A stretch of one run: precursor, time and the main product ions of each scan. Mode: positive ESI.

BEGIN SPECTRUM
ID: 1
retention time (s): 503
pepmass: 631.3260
[103.082, 9]
[112.115, 10]
[117.088, 5]
[201.082, 15]
[207.063, 6]
[265.105, 10]
[285.139, 7]
[289.082, 5]
[327.162, 100]
[327.176, 86]
[328.173, 27]
[337.262, 6]
[349.085, 6]
[368.728, 7]
[373.227, 7]
[376.199, 7]
[381.735, 14]
[391.212, 6]
[454.855, 6]
[503.218, 7]
[507.950, 5]
[511.207, 6]
[521.360, 6]
[529.295, 7]
[545.354, 7]
[549.311, 5]
[561.259, 5]
[568.298, 5]
[590.312, 6]
[593.307, 5]
[597.338, 5]
[612.347, 7]
[614.253, 5]
[615.148, 5]
[622.292, 13]
[631.330, 67]
END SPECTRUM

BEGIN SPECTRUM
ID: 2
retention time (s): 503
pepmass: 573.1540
[131.075, 9]
[136.087, 12]
[149.032, 11]
[170.069, 10]
[171.012, 10]
[201.147, 17]
[207.062, 20]
[229.059, 15]
[263.204, 9]
[273.148, 10]
[288.074, 14]
[295.134, 8]
[302.170, 9]
[305.145, 17]
[305.991, 8]
[309.101, 19]
[312.217, 12]
[317.090, 17]
[337.222, 9]
[343.133, 10]
[369.264, 10]
[383.097, 25]
[407.252, 10]
[419.204, 15]
[441.199, 17]
[447.199, 10]
[460.733, 15]
[472.189, 10]
[472.351, 14]
[491.690, 12]
[516.236, 15]
[528.213, 10]
[528.235, 18]
[532.227, 9]
[565.371, 15]
[573.159, 100]
END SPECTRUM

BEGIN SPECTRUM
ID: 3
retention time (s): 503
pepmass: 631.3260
[175.130, 5]
[207.065, 16]
[227.152, 11]
[235.878, 6]
[249.183, 6]
[265.109, 18]
[266.216, 5]
[270.004, 7]
[301.224, 10]
[317.221, 6]
[325.096, 5]
[327.169, 100]
[327.181, 35]
[328.166, 25]
[349.110, 8]
[367.297, 14]
[369.238, 6]
[389.042, 5]
[397.776, 6]
[402.067, 5]
[407.188, 6]
[416.187, 5]
[419.180, 6]
[455.428, 7]
[495.322, 12]
[533.295, 11]
[534.317, 5]
[559.785, 6]
[569.381, 12]
[579.206, 6]
[585.198, 7]
[585.258, 6]
[586.229, 6]
[590.805, 8]
[590.973, 6]
[631.319, 30]
END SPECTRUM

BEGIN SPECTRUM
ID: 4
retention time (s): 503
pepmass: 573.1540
[101.114, 39]
[139.075, 47]
[152.090, 53]
[170.092, 41]
[174.009, 47]
[181.047, 57]
[183.104, 62]
[193.973, 49]
[208.076, 64]
[225.140, 96]
[231.068, 47]
[242.162, 37]
[245.139, 51]
[247.172, 41]
[291.158, 49]
[296.117, 45]
[333.256, 100]
[344.243, 39]
[348.216, 39]
[388.141, 59]
[400.720, 47]
[409.221, 72]
[429.201, 59]
[431.163, 45]
[461.340, 62]
[473.294, 39]
[474.180, 51]
[504.253, 39]
[513.759, 41]
[532.161, 39]
[536.027, 39]
[553.174, 47]
[553.203, 68]
[554.534, 39]
[556.303, 43]
[573.146, 100]
END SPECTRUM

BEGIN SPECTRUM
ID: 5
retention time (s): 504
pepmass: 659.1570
[207.065, 14]
[229.048, 100]
[265.108, 56]
[413.123, 6]
[435.104, 5]
[471.162, 11]
[493.143, 4]
END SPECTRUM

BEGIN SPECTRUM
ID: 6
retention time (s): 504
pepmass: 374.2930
[77.040, 4]
[83.090, 4]
[93.067, 3]
[105.032, 18]
[110.108, 4]
[129.076, 4]
[135.083, 11]
[138.131, 4]
[146.075, 6]
[146.081, 6]
[162.131, 6]
[171.056, 4]
[171.094, 3]
[173.060, 5]
[173.066, 6]
[184.083, 5]
[189.149, 7]
[214.049, 6]
[237.126, 8]
[243.291, 8]
[250.174, 5]
[252.921, 4]
[257.097, 4]
[257.138, 11]
[263.114, 5]
[284.295, 14]
[286.957, 3]
[291.256, 3]
[292.210, 4]
[301.271, 3]
[309.669, 3]
[333.151, 4]
[333.216, 4]
[356.317, 100]
[357.208, 8]
[357.323, 23]
END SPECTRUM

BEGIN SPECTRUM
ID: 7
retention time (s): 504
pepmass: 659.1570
[207.063, 11]
[229.047, 100]
[230.051, 9]
[265.107, 56]
[266.111, 5]
[435.100, 5]
[471.164, 15]
END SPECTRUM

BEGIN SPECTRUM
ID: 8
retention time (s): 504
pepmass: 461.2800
[125.092, 49]
[133.100, 47]
[149.025, 42]
[158.053, 49]
[164.092, 53]
[177.163, 53]
[199.151, 42]
[208.070, 51]
[208.104, 51]
[215.909, 49]
[218.859, 44]
[227.168, 51]
[258.022, 47]
[265.103, 49]
[272.089, 44]
[298.715, 58]
[320.160, 73]
[323.112, 47]
[330.006, 44]
[330.130, 44]
[333.124, 58]
[335.128, 56]
[338.124, 44]
[339.104, 44]
[342.135, 64]
[355.669, 67]
[359.193, 49]
[383.291, 56]
[389.233, 87]
[397.193, 47]
[401.237, 67]
[403.161, 44]
[420.193, 44]
[421.253, 100]
[424.276, 69]
[443.310, 69]
END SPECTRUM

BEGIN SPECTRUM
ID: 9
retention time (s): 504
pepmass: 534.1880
[97.071, 35]
[125.072, 21]
[126.125, 21]
[135.083, 28]
[150.994, 34]
[189.159, 25]
[207.076, 24]
[210.118, 36]
[230.113, 43]
[232.109, 21]
[237.129, 26]
[261.164, 33]
[265.096, 28]
[265.110, 100]
[266.107, 23]
[274.073, 22]
[280.120, 29]
[281.751, 21]
[286.066, 29]
[297.032, 21]
[306.167, 33]
[335.213, 24]
[344.155, 24]
[350.166, 25]
[371.781, 89]
[382.219, 27]
[389.159, 25]
[393.118, 32]
[410.748, 22]
[411.079, 22]
[442.187, 34]
[449.231, 44]
[476.148, 24]
[494.260, 22]
[517.393, 23]
[524.003, 25]
END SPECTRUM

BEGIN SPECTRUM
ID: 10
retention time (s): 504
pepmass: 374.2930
[69.073, 11]
[72.043, 8]
[78.983, 9]
[105.027, 9]
[105.034, 29]
[114.054, 7]
[126.132, 6]
[135.083, 22]
[146.085, 13]
[163.089, 6]
[173.063, 18]
[189.127, 6]
[202.093, 13]
[207.160, 7]
[213.090, 6]
[231.082, 12]
[232.103, 7]
[237.136, 8]
[242.285, 14]
[252.116, 19]
[254.294, 7]
[255.141, 14]
[280.316, 7]
[284.295, 9]
[285.185, 6]
[296.300, 14]
[315.183, 8]
[320.209, 11]
[327.195, 11]
[333.203, 8]
[334.229, 6]
[335.151, 9]
[356.315, 100]
[356.329, 23]
[357.246, 11]
[357.313, 25]
END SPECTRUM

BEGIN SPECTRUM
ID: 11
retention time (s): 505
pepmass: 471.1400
[100.112, 6]
[104.114, 8]
[121.072, 11]
[149.024, 100]
[150.025, 11]
[150.040, 6]
[153.022, 7]
[187.040, 12]
[187.104, 6]
[189.049, 26]
[189.059, 96]
[199.119, 7]
[207.064, 77]
[207.081, 23]
[208.066, 13]
[211.074, 6]
[247.097, 20]
[251.234, 9]
[265.121, 17]
[297.039, 89]
[309.287, 6]
[329.166, 9]
[337.077, 10]
[339.088, 9]
[349.110, 10]
[355.080, 90]
[356.089, 43]
[383.195, 6]
[409.469, 8]
[413.118, 13]
[413.129, 6]
[423.192, 11]
[430.191, 38]
[430.212, 15]
[430.267, 8]
[454.344, 7]
END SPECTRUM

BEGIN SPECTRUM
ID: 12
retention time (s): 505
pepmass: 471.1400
[93.036, 7]
[105.031, 7]
[149.023, 100]
[149.028, 37]
[161.080, 8]
[167.115, 9]
[187.041, 14]
[187.154, 11]
[189.056, 98]
[207.062, 32]
[207.073, 58]
[227.074, 7]
[247.087, 9]
[247.097, 15]
[247.107, 8]
[265.114, 22]
[297.034, 52]
[297.048, 42]
[298.992, 7]
[321.092, 7]
[325.044, 11]
[335.199, 9]
[337.066, 11]
[338.079, 10]
[339.097, 36]
[355.075, 47]
[355.089, 50]
[356.084, 15]
[356.111, 9]
[372.307, 15]
[373.272, 8]
[397.281, 7]
[413.118, 14]
[413.136, 15]
[428.223, 9]
[431.198, 12]
END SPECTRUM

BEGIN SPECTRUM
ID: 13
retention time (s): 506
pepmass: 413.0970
[92.062, 12]
[107.066, 5]
[121.102, 7]
[129.078, 7]
[131.085, 5]
[149.023, 62]
[150.024, 6]
[151.010, 8]
[152.113, 13]
[170.073, 5]
[186.074, 5]
[189.054, 35]
[202.164, 6]
[207.063, 24]
[207.071, 26]
[242.200, 6]
[243.217, 9]
[259.152, 5]
[275.140, 7]
[286.197, 7]
[291.161, 6]
[297.041, 100]
[298.036, 15]
[308.293, 6]
[311.810, 10]
[332.163, 10]
[340.076, 5]
[355.085, 10]
[355.159, 6]
[356.086, 11]
[369.203, 7]
[373.208, 10]
[373.234, 6]
[377.234, 9]
[378.207, 7]
[403.326, 5]
END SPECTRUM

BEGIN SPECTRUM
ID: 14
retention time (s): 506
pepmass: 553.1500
[114.060, 11]
[121.098, 4]
[141.017, 5]
[151.118, 4]
[185.082, 4]
[207.054, 4]
[207.069, 10]
[223.142, 4]
[229.049, 4]
[261.144, 4]
[264.108, 5]
[265.107, 15]
[270.121, 4]
[310.234, 4]
[315.196, 4]
[317.176, 5]
[335.155, 5]
[340.708, 27]
[351.207, 6]
[352.662, 6]
[359.030, 8]
[366.141, 5]
[388.368, 4]
[399.218, 5]
[404.236, 18]
[453.116, 100]
[453.143, 22]
[471.172, 6]
[475.990, 8]
[477.315, 5]
[507.280, 6]
[508.274, 4]
[524.302, 10]
[535.013, 11]
[536.183, 13]
[536.322, 4]
END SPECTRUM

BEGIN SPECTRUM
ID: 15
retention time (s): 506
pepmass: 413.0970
[79.057, 11]
[133.037, 10]
[133.072, 10]
[134.100, 7]
[139.102, 7]
[149.020, 34]
[149.026, 91]
[152.103, 13]
[155.106, 9]
[188.119, 12]
[189.046, 18]
[189.057, 55]
[195.077, 7]
[207.068, 7]
[209.160, 10]
[231.138, 9]
[242.216, 7]
[260.212, 10]
[269.115, 15]
[273.109, 30]
[286.103, 13]
[297.040, 100]
[299.187, 7]
[300.210, 10]
[314.184, 9]
[315.663, 7]
[317.198, 13]
[318.187, 7]
[355.074, 11]
[355.099, 10]
[355.165, 8]
[356.092, 15]
[372.220, 11]
[373.216, 17]
[373.227, 12]
[396.232, 16]
END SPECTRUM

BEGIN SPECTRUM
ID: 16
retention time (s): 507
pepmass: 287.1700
[92.058, 7]
[107.089, 11]
[119.091, 11]
[121.107, 6]
[125.097, 7]
[129.111, 6]
[133.100, 9]
[135.109, 6]
[135.122, 10]
[138.110, 9]
[142.080, 7]
[147.123, 10]
[156.099, 6]
[159.075, 7]
[159.121, 16]
[160.119, 11]
[168.091, 9]
[169.105, 9]
[171.080, 100]
[175.134, 9]
[183.115, 11]
[184.131, 9]
[187.009, 6]
[189.117, 8]
[209.141, 10]
[212.112, 6]
[213.122, 27]
[213.134, 26]
[214.133, 6]
[218.178, 9]
[226.132, 7]
[227.151, 9]
[241.188, 14]
[244.146, 9]
[259.215, 10]
[269.218, 7]
END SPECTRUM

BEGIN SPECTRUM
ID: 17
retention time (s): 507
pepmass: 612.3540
[77.036, 8]
[87.047, 9]
[89.059, 42]
[93.071, 10]
[105.069, 23]
[105.076, 25]
[106.071, 12]
[117.097, 8]
[121.064, 46]
[131.071, 9]
[131.082, 8]
[131.088, 8]
[133.081, 22]
[133.089, 100]
[149.093, 12]
[165.092, 47]
[177.113, 38]
[209.117, 12]
[209.126, 13]
[210.113, 8]
[223.113, 17]
[225.127, 20]
[227.131, 12]
[234.129, 8]
[269.153, 37]
[270.157, 15]
[295.165, 9]
[297.165, 8]
[320.271, 9]
[341.201, 10]
[353.141, 10]
[359.204, 10]
[491.292, 9]
[572.277, 8]
[575.029, 12]
[612.355, 10]
END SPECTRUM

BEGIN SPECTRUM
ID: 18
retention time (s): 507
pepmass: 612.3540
[87.046, 20]
[89.058, 12]
[89.065, 35]
[105.069, 11]
[105.074, 9]
[118.098, 10]
[121.064, 15]
[121.070, 22]
[131.081, 11]
[133.086, 100]
[147.082, 34]
[165.089, 17]
[177.107, 53]
[177.117, 20]
[200.150, 8]
[209.127, 12]
[223.114, 10]
[225.052, 10]
[225.137, 14]
[269.141, 14]
[269.151, 49]
[269.172, 12]
[270.156, 16]
[270.169, 17]
[313.176, 12]
[336.235, 12]
[355.120, 10]
[368.213, 10]
[477.750, 10]
[489.450, 11]
[491.273, 15]
[491.296, 13]
[492.238, 8]
[535.047, 14]
[589.306, 9]
[595.338, 13]
END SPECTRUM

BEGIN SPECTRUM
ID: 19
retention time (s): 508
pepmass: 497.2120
[110.033, 9]
[110.039, 9]
[111.035, 2]
[123.041, 9]
[123.051, 5]
[124.054, 2]
[209.078, 4]
[210.088, 100]
[211.093, 5]
[223.090, 7]
[223.102, 3]
[309.133, 11]
[311.144, 7]
[311.155, 11]
[327.285, 3]
[415.168, 3]
[457.309, 2]
END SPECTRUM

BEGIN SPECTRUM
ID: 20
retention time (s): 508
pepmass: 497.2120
[110.032, 19]
[110.039, 10]
[123.034, 3]
[123.040, 5]
[209.074, 3]
[210.085, 100]
[211.088, 3]
[211.095, 7]
[309.123, 8]
[309.138, 11]
[309.154, 3]
[310.132, 2]
[311.144, 15]
[311.154, 7]
[312.143, 2]
[397.181, 3]
[397.196, 2]
[456.305, 3]
[480.221, 2]
END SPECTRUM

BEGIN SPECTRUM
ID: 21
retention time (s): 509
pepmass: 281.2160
[55.054, 17]
[81.075, 56]
[93.069, 17]
[93.075, 50]
[95.079, 17]
[95.088, 18]
[99.046, 20]
[101.024, 23]
[105.061, 17]
[105.076, 29]
[107.085, 36]
[116.062, 21]
[119.087, 60]
[121.105, 100]
[131.086, 32]
[135.126, 36]
[145.098, 32]
[160.090, 64]
[161.136, 30]
[175.115, 33]
[179.144, 20]
[185.120, 33]
[195.068, 18]
[200.194, 17]
[201.016, 17]
[203.063, 26]
[206.183, 17]
[226.179, 22]
[235.156, 29]
[238.048, 41]
[238.160, 37]
[248.117, 27]
[264.170, 32]
[264.186, 28]
[266.017, 33]
[267.099, 30]
END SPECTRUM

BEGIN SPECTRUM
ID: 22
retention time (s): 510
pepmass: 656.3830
[89.062, 31]
[105.071, 13]
[105.077, 16]
[121.066, 46]
[121.080, 11]
[122.067, 10]
[133.085, 100]
[147.081, 8]
[147.091, 6]
[177.113, 33]
[177.125, 11]
[209.130, 9]
[219.135, 7]
[221.141, 7]
[223.111, 7]
[231.153, 8]
[251.145, 12]
[269.154, 36]
[269.173, 6]
[270.154, 13]
[296.161, 8]
[311.128, 10]
[311.144, 10]
[313.185, 10]
[359.214, 11]
[389.163, 7]
[401.230, 6]
[445.260, 6]
[491.287, 8]
[535.304, 6]
[535.321, 10]
[599.266, 9]
[615.239, 6]
[638.964, 9]
[639.371, 26]
[640.376, 8]
END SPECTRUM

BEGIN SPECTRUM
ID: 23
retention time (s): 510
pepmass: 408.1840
[108.056, 48]
[109.103, 48]
[111.042, 54]
[123.045, 40]
[123.083, 56]
[131.082, 52]
[144.097, 82]
[155.071, 36]
[161.101, 72]
[174.054, 100]
[175.142, 46]
[181.110, 42]
[183.115, 42]
[191.010, 40]
[203.116, 94]
[209.134, 44]
[218.143, 40]
[219.136, 74]
[221.142, 38]
[231.127, 48]
[236.153, 48]
[253.154, 78]
[261.100, 58]
[264.297, 38]
[266.118, 40]
[271.170, 38]
[274.831, 42]
[280.140, 42]
[283.130, 46]
[284.125, 40]
[309.183, 38]
[321.206, 40]
[323.160, 46]
[358.879, 52]
[363.272, 62]
[375.205, 48]
END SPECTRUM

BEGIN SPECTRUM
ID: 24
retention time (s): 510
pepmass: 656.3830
[87.044, 11]
[89.063, 39]
[89.069, 19]
[105.076, 10]
[117.094, 10]
[119.047, 10]
[121.068, 55]
[131.068, 16]
[133.083, 61]
[133.091, 90]
[134.088, 15]
[147.076, 15]
[147.085, 23]
[175.106, 13]
[177.103, 14]
[177.115, 66]
[193.124, 10]
[219.124, 10]
[221.139, 10]
[223.116, 10]
[267.144, 10]
[269.152, 100]
[311.123, 19]
[311.135, 26]
[313.175, 17]
[313.190, 10]
[447.295, 12]
[479.261, 20]
[535.339, 15]
[586.746, 13]
[599.282, 13]
[613.467, 13]
[639.368, 36]
[639.402, 15]
[639.429, 11]
[656.387, 17]
END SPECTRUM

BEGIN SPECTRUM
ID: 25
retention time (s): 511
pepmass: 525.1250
[101.059, 100]
[101.069, 24]
[102.064, 19]
[117.068, 7]
[131.086, 7]
[164.081, 8]
[171.066, 7]
[175.099, 10]
[190.125, 8]
[209.125, 9]
[237.117, 14]
[238.141, 11]
[282.201, 11]
[289.156, 7]
[292.191, 7]
[293.178, 14]
[293.186, 9]
[311.118, 7]
[313.199, 7]
[332.239, 10]
[354.258, 11]
[363.174, 16]
[364.036, 8]
[389.219, 7]
[401.984, 8]
[426.155, 8]
[445.130, 9]
[454.105, 14]
[456.262, 7]
[484.246, 7]
[484.260, 8]
[509.317, 13]
[518.887, 9]
END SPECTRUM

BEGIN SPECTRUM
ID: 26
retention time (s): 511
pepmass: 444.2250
[72.939, 7]
[91.050, 8]
[109.102, 7]
[112.079, 9]
[113.964, 100]
[154.971, 30]
[175.117, 9]
[180.129, 10]
[181.109, 12]
[193.923, 38]
[193.931, 40]
[195.923, 11]
[203.107, 10]
[203.116, 10]
[231.112, 7]
[232.154, 11]
[232.179, 8]
[234.927, 10]
[235.136, 11]
[239.109, 10]
[241.126, 77]
[241.147, 20]
[243.175, 7]
[260.152, 9]
[261.195, 11]
[263.128, 36]
[274.828, 8]
[277.143, 10]
[281.125, 12]
[281.172, 10]
[316.776, 8]
[317.175, 11]
[387.216, 14]
[403.219, 23]
[417.335, 8]
[426.313, 11]
END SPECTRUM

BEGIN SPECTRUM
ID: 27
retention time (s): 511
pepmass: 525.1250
[101.055, 57]
[101.062, 100]
[107.044, 9]
[124.115, 11]
[161.066, 17]
[165.060, 9]
[181.060, 16]
[198.181, 9]
[203.102, 9]
[209.130, 14]
[235.073, 14]
[237.115, 20]
[242.156, 16]
[251.174, 12]
[261.138, 9]
[279.236, 24]
[281.123, 9]
[286.179, 32]
[300.053, 9]
[300.170, 10]
[302.203, 12]
[311.127, 10]
[333.097, 17]
[336.224, 9]
[337.182, 10]
[344.322, 11]
[349.179, 14]
[379.218, 10]
[397.205, 9]
[403.144, 23]
[406.756, 14]
[408.793, 16]
[417.198, 9]
[444.297, 11]
[462.125, 9]
[499.213, 9]
END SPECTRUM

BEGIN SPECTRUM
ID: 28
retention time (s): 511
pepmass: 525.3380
[75.048, 6]
[89.058, 4]
[99.089, 4]
[101.059, 100]
[101.065, 28]
[102.064, 6]
[102.070, 6]
[117.087, 7]
[143.110, 4]
[212.164, 8]
[257.094, 5]
[276.818, 6]
[277.105, 5]
[293.106, 16]
[301.169, 6]
[306.152, 4]
[317.186, 4]
[339.781, 6]
[340.109, 5]
[344.107, 9]
[356.044, 6]
[357.196, 10]
[363.212, 4]
[365.062, 7]
[369.703, 5]
[381.229, 5]
[426.230, 4]
[431.239, 5]
[442.169, 4]
[443.139, 4]
[465.187, 5]
[479.290, 5]
[484.272, 6]
[484.311, 5]
[485.139, 10]
[525.339, 10]
END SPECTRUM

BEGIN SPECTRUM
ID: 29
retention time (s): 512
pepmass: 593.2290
[142.160, 82]
[149.022, 30]
[185.132, 45]
[195.082, 26]
[214.119, 32]
[223.161, 27]
[224.946, 29]
[272.134, 32]
[275.200, 39]
[278.223, 33]
[289.164, 37]
[306.112, 46]
[311.124, 100]
[311.136, 36]
[333.180, 34]
[346.231, 96]
[347.158, 33]
[355.072, 34]
[365.115, 53]
[370.107, 29]
[384.075, 29]
[384.222, 29]
[398.183, 29]
[401.201, 32]
[433.236, 37]
[444.142, 29]
[469.955, 30]
[473.269, 59]
[509.704, 42]
[534.109, 39]
[534.224, 30]
[544.268, 30]
[544.735, 70]
[575.282, 26]
[583.245, 30]
END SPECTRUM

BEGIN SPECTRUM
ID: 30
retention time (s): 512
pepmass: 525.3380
[89.066, 3]
[100.108, 3]
[101.059, 100]
[133.086, 3]
[146.054, 3]
[156.067, 4]
[156.100, 3]
[172.997, 3]
[215.122, 3]
[229.155, 3]
[232.120, 4]
[235.169, 5]
[237.128, 5]
[238.090, 3]
[244.977, 3]
[261.125, 5]
[269.042, 7]
[283.181, 3]
[290.003, 3]
[298.889, 4]
[298.970, 3]
[323.120, 7]
[346.165, 3]
[349.150, 3]
[356.196, 9]
[356.961, 3]
[378.202, 5]
[396.781, 4]
[402.282, 3]
[408.388, 5]
[424.799, 3]
[426.153, 9]
[487.219, 6]
[489.092, 4]
[489.362, 6]
[515.405, 3]
END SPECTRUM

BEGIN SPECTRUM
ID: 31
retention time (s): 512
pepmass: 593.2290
[59.050, 63]
[89.061, 35]
[101.056, 56]
[105.041, 67]
[108.055, 37]
[142.057, 54]
[147.099, 39]
[193.101, 65]
[196.128, 39]
[207.069, 44]
[229.054, 63]
[236.116, 44]
[297.081, 100]
[301.082, 37]
[311.137, 46]
[314.198, 37]
[359.220, 52]
[365.278, 48]
[377.995, 37]
[389.706, 52]
[396.365, 69]
[437.332, 37]
[468.257, 43]
[471.064, 56]
[482.123, 39]
[494.378, 43]
[510.740, 82]
[512.290, 41]
[516.187, 37]
[537.157, 89]
[552.292, 59]
[553.312, 44]
[559.388, 76]
[577.077, 67]
[578.013, 80]
[593.236, 78]
END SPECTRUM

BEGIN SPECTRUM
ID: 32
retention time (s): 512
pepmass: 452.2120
[97.029, 26]
[105.032, 26]
[129.085, 26]
[131.089, 30]
[149.020, 56]
[151.053, 31]
[189.052, 26]
[200.159, 55]
[217.158, 93]
[222.108, 26]
[223.171, 27]
[226.192, 31]
[239.170, 26]
[239.207, 38]
[249.129, 32]
[270.234, 26]
[274.154, 26]
[280.051, 31]
[283.146, 51]
[309.106, 48]
[319.188, 27]
[321.126, 45]
[330.203, 36]
[346.094, 31]
[346.230, 29]
[365.204, 38]
[381.214, 43]
[406.283, 27]
[409.278, 32]
[411.198, 26]
[411.213, 26]
[411.236, 100]
[412.204, 47]
[417.216, 26]
[434.245, 68]
[435.339, 55]
END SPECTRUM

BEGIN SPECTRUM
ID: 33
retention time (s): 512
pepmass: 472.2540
[85.100, 22]
[119.081, 17]
[123.008, 18]
[154.093, 16]
[156.114, 19]
[170.044, 63]
[193.945, 18]
[211.102, 17]
[213.169, 25]
[220.033, 32]
[221.104, 28]
[222.102, 22]
[222.111, 66]
[222.121, 73]
[222.888, 16]
[223.112, 34]
[241.190, 16]
[246.165, 23]
[248.179, 46]
[261.165, 16]
[273.155, 100]
[273.166, 41]
[274.156, 17]
[282.160, 23]
[299.085, 20]
[306.207, 19]
[344.230, 17]
[346.257, 20]
[349.123, 16]
[390.091, 28]
[410.184, 16]
[415.217, 19]
[429.317, 29]
[431.230, 19]
[431.252, 16]
[455.286, 19]
END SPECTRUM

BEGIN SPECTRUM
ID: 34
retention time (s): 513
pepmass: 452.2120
[142.940, 34]
[145.116, 36]
[146.064, 42]
[154.132, 64]
[157.066, 39]
[167.085, 42]
[216.076, 36]
[224.157, 41]
[229.163, 46]
[241.092, 36]
[255.060, 44]
[265.178, 47]
[267.253, 42]
[271.019, 49]
[283.132, 46]
[284.984, 54]
[286.831, 37]
[289.346, 85]
[291.173, 78]
[294.211, 44]
[295.133, 100]
[309.000, 44]
[314.291, 32]
[315.177, 37]
[315.268, 49]
[334.291, 47]
[341.700, 34]
[371.284, 56]
[409.322, 47]
[411.217, 32]
[412.289, 37]
[418.264, 41]
[435.199, 76]
[435.276, 56]
END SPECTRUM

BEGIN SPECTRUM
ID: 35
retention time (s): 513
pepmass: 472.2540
[112.110, 36]
[123.011, 33]
[156.178, 28]
[191.052, 42]
[194.153, 28]
[245.147, 59]
[250.099, 29]
[252.236, 25]
[256.140, 35]
[260.196, 42]
[265.117, 29]
[273.165, 100]
[274.167, 83]
[278.168, 36]
[300.196, 31]
[308.131, 41]
[317.142, 64]
[317.192, 25]
[319.178, 29]
[319.251, 33]
[333.222, 41]
[349.168, 40]
[373.100, 29]
[386.262, 46]
[390.318, 42]
[391.107, 35]
[391.130, 36]
[391.180, 26]
[395.093, 35]
[410.209, 42]
[426.202, 29]
[427.133, 46]
[431.288, 25]
[433.152, 41]
[455.341, 33]
[456.350, 29]
END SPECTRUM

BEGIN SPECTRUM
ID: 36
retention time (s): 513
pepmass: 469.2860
[105.067, 9]
[106.078, 8]
[107.094, 14]
[135.087, 20]
[165.092, 13]
[196.090, 9]
[197.135, 7]
[203.150, 17]
[209.116, 7]
[224.092, 12]
[250.145, 7]
[251.149, 9]
[259.116, 63]
[259.137, 18]
[266.196, 7]
[268.193, 8]
[286.182, 8]
[305.107, 100]
[305.192, 9]
[309.743, 12]
[326.170, 8]
[338.248, 8]
[343.224, 9]
[355.137, 9]
[382.294, 8]
[404.959, 8]
[406.307, 23]
[409.288, 12]
[418.454, 17]
[429.191, 51]
[429.209, 19]
[429.242, 7]
[442.253, 8]
[452.214, 9]
[452.233, 10]
[469.280, 29]
END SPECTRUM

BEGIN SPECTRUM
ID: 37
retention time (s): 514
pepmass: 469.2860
[89.061, 24]
[89.067, 92]
[105.068, 69]
[136.926, 20]
[138.088, 17]
[143.056, 32]
[145.099, 18]
[148.085, 19]
[199.110, 21]
[201.863, 18]
[213.169, 18]
[226.231, 25]
[227.080, 79]
[259.120, 75]
[261.118, 22]
[261.141, 29]
[277.164, 26]
[283.254, 20]
[285.069, 24]
[301.114, 28]
[305.110, 69]
[335.231, 33]
[337.189, 30]
[351.176, 18]
[355.091, 19]
[405.210, 43]
[412.338, 24]
[428.287, 19]
[429.176, 44]
[429.193, 99]
[430.180, 19]
[440.790, 18]
[449.234, 21]
[452.311, 18]
[460.243, 65]
[469.286, 100]
END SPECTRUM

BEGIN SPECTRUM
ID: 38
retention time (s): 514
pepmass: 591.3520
[139.074, 28]
[144.075, 33]
[209.047, 37]
[213.096, 28]
[249.187, 45]
[253.161, 28]
[254.028, 28]
[259.142, 31]
[263.033, 27]
[289.104, 45]
[303.114, 30]
[311.125, 76]
[336.112, 34]
[342.670, 37]
[356.222, 36]
[362.150, 61]
[363.689, 28]
[373.148, 40]
[380.098, 100]
[387.335, 58]
[402.128, 30]
[416.045, 42]
[447.293, 33]
[462.268, 45]
[472.366, 28]
[474.706, 58]
[507.271, 31]
[510.229, 42]
[510.270, 30]
[528.264, 43]
[530.251, 42]
[547.264, 30]
[550.243, 36]
[554.372, 33]
[559.246, 75]
[574.370, 30]
END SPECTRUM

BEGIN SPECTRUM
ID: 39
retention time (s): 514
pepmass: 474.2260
[110.050, 44]
[119.066, 17]
[141.062, 22]
[158.115, 22]
[185.888, 21]
[197.181, 21]
[205.125, 24]
[218.918, 35]
[222.089, 20]
[239.147, 18]
[243.131, 20]
[250.165, 20]
[287.075, 100]
[333.233, 17]
[341.199, 21]
[342.171, 20]
[347.193, 26]
[351.135, 17]
[362.834, 18]
[375.139, 49]
[375.239, 17]
[380.143, 25]
[388.079, 21]
[402.359, 19]
[410.134, 21]
[429.164, 18]
[446.326, 56]
[456.366, 51]
END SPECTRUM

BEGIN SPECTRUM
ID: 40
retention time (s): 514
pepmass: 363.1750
[67.056, 4]
[166.214, 2]
[173.103, 2]
[204.153, 4]
[209.215, 2]
[279.200, 2]
[281.128, 6]
[281.175, 2]
[317.150, 2]
[323.175, 100]
[323.212, 3]
[323.224, 9]
[323.237, 5]
[345.229, 6]
END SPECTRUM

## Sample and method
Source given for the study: cover crops
Study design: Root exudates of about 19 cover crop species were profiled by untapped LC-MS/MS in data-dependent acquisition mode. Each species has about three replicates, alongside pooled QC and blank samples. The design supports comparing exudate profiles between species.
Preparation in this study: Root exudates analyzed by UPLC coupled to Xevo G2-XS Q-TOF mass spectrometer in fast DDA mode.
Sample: material: root exudate
Data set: CoverCrop RootExudates LCMS/MS DDA
MassIVE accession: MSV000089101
